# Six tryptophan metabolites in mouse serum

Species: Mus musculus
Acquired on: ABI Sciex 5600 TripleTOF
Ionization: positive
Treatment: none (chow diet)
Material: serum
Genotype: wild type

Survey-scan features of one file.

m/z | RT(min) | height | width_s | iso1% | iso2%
415.231 | 12.48 | 2.8e3 | 13 | - | -
409.160 | 12.48 | 2.7e3 | 10 | - | -
469.238 | 12.48 | 2.2e3 | 13 | - | -
503.324 | 12.48 | 1.3e3 | 23 | - | -
293.171 | 12.48 | 1.2e3 | 36 | - | -
395.235 | 12.48 | 1.1e3 | 13 | - | -
351.209 | 12.48 | 1.1e3 | 16 | - | -
635.394 | 12.48 | 1.0e3 | 10 | 66 | -
679.419 | 12.48 | 1.0e3 | 10 | 53 | -
489.306 | 12.48 | 1.0e3 | 13 | - | -
538.346 | 12.48 | 9.8e2 | 21 | - | -
308.266 | 12.48 | 9.2e2 | 44 | - | -
591.367 | 12.48 | 8.5e2 | 16 | - | -
723.445 | 12.48 | 8.4e2 | 10 | - | -
345.144 | 12.48 | 8.3e2 | 8 | - | -
604.292 | 12.48 | 8.1e2 | 54 | - | -
331.262 | 12.48 | 6.1e2 | 49 | - | -
491.319 | 12.48 | 5.7e2 | 16 | - | -
459.295 | 12.48 | 5.5e2 | 10 | - | -
311.218 | 12.48 | 4.6e2 | 18 | - | -
289.141 | 12.48 | 4.6e2 | 18 | - | -
623.311 | 12.48 | 4.4e2 | 21 | - | -
335.182 | 12.48 | 4.3e2 | 28 | - | -
457.329 | 12.52 | 2.2e3 | 13 | - | -
377.228 | 12.52 | 1.6e3 | 13 | - | -
461.272 | 12.52 | 8.4e2 | 13 | - | -
483.284 | 12.52 | 7.5e2 | 13 | - | -
505.294 | 12.52 | 5.3e2 | 18 | - | -
549.324 | 12.52 | 4.6e2 | 10 | - | -
291.193 | 12.52 | 3.9e2 | 41 | - | -
295.151 | 12.52 | 3.4e2 | 21 | - | -
281.172 | 12.56 | 2.0e3 | 10 | - | -
495.306 | 12.56 | 1.7e3 | 10 | - | -
360.182 | 12.56 | 7.1e2 | 21 | - | -
263.162 | 12.56 | 5.9e2 | 23 | - | -
556.295 | 12.56 | 5.2e2 | 36 | - | -
335.122 | 12.56 | 3.9e2 | 16 | - | -
557.337 | 12.65 | 2.1e3 | 10 | - | -
361.273 | 12.65 | 1.9e3 | 10 | - | -
491.301 | 12.65 | 1.7e3 | 8 | 30 | -
579.350 | 12.65 | 1.6e3 | 10 | 34 | -
513.311 | 12.65 | 1.6e3 | 13 | 49 | -
576.872 | 12.65 | 1.4e3 | 10 | - | -
510.832 | 12.65 | 1.3e3 | 10 | - | -
601.362 | 12.65 | 1.3e3 | 13 | - | -
623.378 | 12.65 | 1.2e3 | 13 | - | -
305.170 | 12.65 | 1.1e3 | 34 | - | -
645.389 | 12.65 | 1.0e3 | 16 | - | -
554.857 | 12.65 | 9.4e2 | 10 | 70 | -
488.820 | 12.65 | 8.7e2 | 10 | - | -
459.344 | 12.65 | 8.4e2 | 21 | - | -
624.387 | 12.65 | 8.4e2 | 16 | - | -
480.305 | 12.65 | 8.2e2 | 10 | - | -
532.845 | 12.65 | 7.4e2 | 10 | - | -
465.287 | 12.65 | 7.2e2 | 18 | - | -
598.884 | 12.65 | 7.2e2 | 16 | 71 | -
524.834 | 12.65 | 7.1e2 | 16 | - | -
620.898 | 12.65 | 6.9e2 | 10 | - | -
568.355 | 12.65 | 6.9e2 | 13 | - | -
287.160 | 12.65 | 6.7e2 | 31 | - | -
513.339 | 12.65 | 6.6e2 | 16 | - | -
451.276 | 12.65 | 5.8e2 | 18 | - | -
605.294 | 12.65 | 5.7e2 | 13 | - | -
524.332 | 12.65 | 5.7e2 | 26 | - | -
507.290 | 12.65 | 5.6e2 | 16 | - | -
495.250 | 12.65 | 5.1e2 | 36 | - | -
266.173 | 12.65 | 4.1e2 | 44 | - | -
476.286 | 12.65 | 3.5e2 | 16 | - | -
455.313 | 12.69 | 2.6e3 | 10 | 37 | -
603.289 | 12.69 | 2.4e3 | 67 | - | -
319.185 | 12.69 | 1.9e3 | 8 | - | -
535.322 | 12.69 | 1.7e3 | 13 | 40 | -
371.242 | 12.69 | 1.6e3 | 16 | - | -
643.281 | 12.69 | 1.3e3 | 39 | - | -
406.288 | 12.69 | 9.3e2 | 18 | - | -
213.108 | 12.69 | 8.5e2 | 101 | - | -
437.303 | 12.69 | 8.3e2 | 18 | - | -
251.163 | 12.69 | 6.5e2 | 26 | - | -
415.319 | 12.69 | 6.5e2 | 21 | - | -
601.395 | 12.69 | 5.0e2 | 13 | - | -
414.273 | 12.69 | 4.3e2 | 18 | - | -
520.299 | 12.69 | 4.1e2 | 13 | - | -
642.911 | 12.69 | 3.9e2 | 18 | - | -
502.320 | 12.69 | 3.9e2 | 21 | 94 | -
211.168 | 12.69 | 3.4e2 | 36 | - | -
281.171 | 12.74 | 2.3e3 | 10 | - | -
622.302 | 12.74 | 1.1e3 | 21 | - | -
337.197 | 12.74 | 9.7e2 | 31 | - | -
217.104 | 12.74 | 3.5e2 | 31 | - | -
391.282 | 12.78 | 2.1e3 | 21 | - | -
451.228 | 12.78 | 2.0e3 | 18 | - | -
621.299 | 12.78 | 1.4e3 | 52 | - | -
171.100 | 12.78 | 1.2e3 | 16 | - | -
361.195 | 12.78 | 8.2e2 | 23 | - | -
223.168 | 12.78 | 8.0e2 | 13 | - | -
579.291 | 12.78 | 7.4e2 | 47 | - | -
375.149 | 12.78 | 5.7e2 | 21 | - | -
235.168 | 12.78 | 5.4e2 | 26 | - | -
411.277 | 12.78 | 4.6e2 | 18 | - | -
619.281 | 12.78 | 3.9e2 | 28 | - | -
